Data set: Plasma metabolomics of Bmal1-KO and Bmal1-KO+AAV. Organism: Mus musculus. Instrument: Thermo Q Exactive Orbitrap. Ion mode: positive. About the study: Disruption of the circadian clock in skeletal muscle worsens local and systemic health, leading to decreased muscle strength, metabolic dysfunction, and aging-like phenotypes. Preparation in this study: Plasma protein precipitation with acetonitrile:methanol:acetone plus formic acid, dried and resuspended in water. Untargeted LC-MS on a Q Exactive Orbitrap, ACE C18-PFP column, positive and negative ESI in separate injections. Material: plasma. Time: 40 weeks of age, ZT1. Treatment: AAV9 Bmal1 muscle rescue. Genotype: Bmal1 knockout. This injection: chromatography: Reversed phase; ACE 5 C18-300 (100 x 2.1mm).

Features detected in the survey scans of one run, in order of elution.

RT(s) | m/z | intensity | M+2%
56 | 139.075 | 1.1e5 | -
56 | 334.977 | 5.0e5 | -
56 | 83.061 | 3.1e5 | -
56 | 299.001 | 2.8e5 | -
56 | 319.003 | 2.7e5 | -
56 | 441.108 | 2.5e5 | -
56 | 314.974 | 2.5e5 | -
56 | 336.974 | 1.7e5 | -
56 | 173.051 | 1.6e5 | -
56 | 152.022 | 1.4e5 | -
56 | 313.149 | 1.4e5 | -
56 | 207.174 | 1.3e5 | -
56 | 216.170 | 1.3e5 | -
56 | 457.082 | 1.2e5 | -
56 | 257.052 | 1.0e6 | -
56 | 515.075 | 5.9e5 | -
56 | 531.049 | 4.6e5 | -
56 | 499.100 | 3.2e5 | -
56 | 269.159 | 2.3e5 | -
56 | 107.049 | 6.7e5 | -
56 | 172.956 | 2.6e5 | -
56 | 113.964 | 2.1e5 | -
56 | 139.963 | 1.6e5 | -
56 | 230.186 | 1.4e5 | -
56 | 158.002 | 1.4e5 | -
56 | 235.205 | 1.3e5 | -
56 | 131.053 | 1.2e5 | -
56 | 253.179 | 1.2e5 | -
57 | 509.066 | 4.9e5 | -
57 | 172.030 | 1.9e5 | -
57 | 163.111 | 3.3e5 | -
57 | 91.055 | 3.0e5 | -
57 | 230.149 | 2.4e5 | -
57 | 487.074 | 2.2e5 | -
57 | 375.150 | 2.2e5 | -
57 | 203.102 | 5.7e5 | -
57 | 136.048 | 3.7e5 | -
57 | 147.112 | 3.1e5 | -
57 | 198.087 | 3.0e5 | -
57 | 584.065 | 2.6e5 | -
57 | 342.096 | 2.5e5 | -
57 | 144.084 | 2.1e5 | -
57 | 266.164 | 6.4e5 | -
57 | 332.144 | 2.8e5 | -
57 | 687.174 | 2.8e5 | -
57 | 252.173 | 2.6e5 | -
57 | 160.079 | 2.4e5 | -
57 | 571.083 | 2.3e5 | -
57 | 136.042 | 1.8e5 | -
57 | 72.056 | 3.6e5 | -
57 | 93.074 | 3.6e5 | -
57 | 136.093 | 2.1e5 | -
57 | 119.016 | 9.1e5 | -
57 | 447.134 | 6.4e5 | -
57 | 370.132 | 3.2e5 | -
57 | 190.083 | 2.7e5 | -
57 | 130.073 | 1.2e5 | -
58 | 749.203 | 9.9e5 | -
58 | 157.061 | 9.4e5 | -
58 | 276.118 | 9.2e5 | -
58 | 778.155 | 7.9e5 | -
58 | 205.118 | 7.2e5 | -
58 | 109.101 | 3.8e5 | -
58 | 115.050 | 1.2e5 | -
58 | 258.109 | 5.9e5 | -
58 | 292.149 | 4.8e5 | -
58 | 348.149 | 3.5e5 | -
58 | 127.075 | 1.2e5 | -
58 | 534.132 | 3.0e5 | -
58 | 152.147 | 1.6e5 | -
58 | 262.138 | 9.5e5 | -
58 | 83.061 | 4.0e5 | -
58 | 638.096 | 3.4e5 | -
58 | 854.169 | 1.7e5 | -
58 | 424.166 | 1.6e5 | -
59 | 88.039 | 9.5e5 | -
59 | 244.128 | 4.1e5 | -
59 | 77.080 | 1.6e5 | -
59 | 190.118 | 7.2e5 | -
59 | 86.060 | 3.9e5 | -
59 | 279.119 | 3.8e5 | -
59 | 117.085 | 8.0e5 | -
59 | 99.081 | 3.3e5 | -
59 | 639.103 | 3.0e5 | -
59 | 246.181 | 2.8e5 | -
59 | 115.063 | 5.4e5 | -
59 | 231.145 | 1.9e5 | -
59 | 130.086 | 1.0e6 | -
59 | 240.049 | 6.0e5 | -
59 | 213.123 | 4.8e5 | -
59 | 930.185 | 3.5e5 | -
59 | 269.125 | 2.9e5 | -
60 | 901.233 | 3.5e5 | -
60 | 152.070 | 2.6e5 | -
60 | 159.112 | 2.5e5 | -
60 | 609.144 | 2.4e5 | -
60 | 262.176 | 3.8e5 | -
60 | 133.069 | 2.2e5 | -
60 | 292.574 | 1.2e5 | -
60 | 261.108 | 2.4e5 | -
60 | 317.054 | 1.0e6 | -
60 | 256.092 | 2.6e5 | -
60 | 201.087 | 7.0e5 | -
60 | 649.094 | 2.1e5 | -
60 | 921.239 | 2.8e5 | -
60 | 229.118 | 2.4e5 | -
60 | 102.091 | 2.1e5 | -
61 | 161.063 | 8.3e5 | -
61 | 163.110 | 6.4e5 | -
61 | 176.055 | 4.3e5 | -
61 | 102.051 | 2.5e5 | -
61 | 629.148 | 2.0e5 | -
61 | 355.011 | 6.0e5 | -
61 | 357.008 | 3.4e5 | -
61 | 127.072 | 2.0e5 | -
61 | 174.088 | 1.7e5 | -
61 | 103.039 | 7.3e5 | -
61 | 116.107 | 6.1e5 | -
61 | 185.055 | 2.8e5 | -
61 | 127.086 | 1.7e5 | -
61 | 187.107 | 7.4e5 | -
61 | 114.055 | 7.1e5 | -
61 | 143.031 | 6.3e5 | -
61 | 257.113 | 3.4e5 | -
61 | 647.098 | 3.1e5 | -
61 | 215.015 | 2.2e5 | -
61 | 146.081 | 1.8e5 | -
61 | 135.101 | 1.4e5 | -
61 | 129.127 | 2.2e5 | -
61 | 88.023 | 2.0e5 | -
62 | 237.097 | 5.2e5 | -
62 | 183.076 | 2.0e5 | -
62 | 104.034 | 3.8e5 | -
62 | 201.122 | 2.8e5 | -
62 | 195.074 | 2.5e5 | -
62 | 359.006 | 2.3e5 | -
62 | 70.065 | 1.6e5 | -
62 | 90.526 | 3.4e5 | -
62 | 112.076 | 2.1e5 | -
62 | 290.169 | 2.0e5 | -
62 | 176.091 | 1.8e5 | -
62 | 215.164 | 1.4e5 | -
62 | 166.026 | 3.0e5 | -
62 | 251.112 | 2.8e5 | -
62 | 255.079 | 2.2e5 | -
62 | 419.157 | 1.2e5 | -
62 | 115.050 | 4.8e5 | -
62 | 126.022 | 3.7e5 | -
62 | 137.032 | 1.8e5 | -
62 | 160.108 | 1.4e5 | -
63 | 132.056 | 1.5e5 | -
63 | 271.089 | 1.2e5 | -
63 | 104.034 | 9.3e5 | -
63 | 231.098 | 4.4e5 | -
63 | 623.134 | 2.5e5 | -
63 | 645.123 | 2.2e5 | -
63 | 223.063 | 1.7e5 | -
63 | 393.081 | 1.3e5 | -
63 | 178.009 | 1.2e5 | -
63 | 274.102 | 5.6e5 | -
63 | 126.016 | 5.2e5 | -
63 | 244.128 | 5.1e5 | -
63 | 176.104 | 5.9e5 | -
63 | 87.044 | 3.6e5 | -
63 | 86.024 | 2.4e5 | -
63 | 253.179 | 1.3e5 | -
64 | 147.112 | 9.6e5 | -
64 | 76.040 | 7.1e5 | -
64 | 90.055 | 5.6e5 | -
64 | 337.059 | 2.6e5 | -
64 | 113.964 | 2.6e5 | -
64 | 72.081 | 1.3e5 | -
64 | 347.016 | 7.5e5 | -
64 | 174.012 | 2.3e5 | -
64 | 131.053 | 1.8e5 | -
64 | 178.090 | 4.0e5 | -
64 | 350.015 | 2.3e5 | -
64 | 259.091 | 2.0e5 | -
64 | 158.037 | 1.3e5 | -
64 | 132.102 | 7.2e5 | -
64 | 293.239 | 4.4e5 | -
65 | 215.149 | 3.2e5 | -
65 | 153.091 | 2.5e5 | -
65 | 257.074 | 2.1e5 | -
65 | 345.175 | 1.4e5 | -
65 | 146.027 | 1.3e5 | -
65 | 192.032 | 6.2e5 | -
65 | 88.039 | 4.4e5 | -
65 | 87.044 | 4.1e5 | -
65 | 125.060 | 1.5e5 | -
65 | 115.039 | 1.3e5 | -
65 | 205.118 | 8.7e5 | -
65 | 117.102 | 2.8e5 | -
65 | 204.086 | 1.5e5 | -
65 | 188.075 | 1.4e5 | -
65 | 161.055 | 1.4e5 | -
65 | 176.091 | 5.5e5 | -
65 | 318.167 | 2.4e5 | -
65 | 219.061 | 1.7e5 | -
65 | 356.069 | 1.5e5 | -
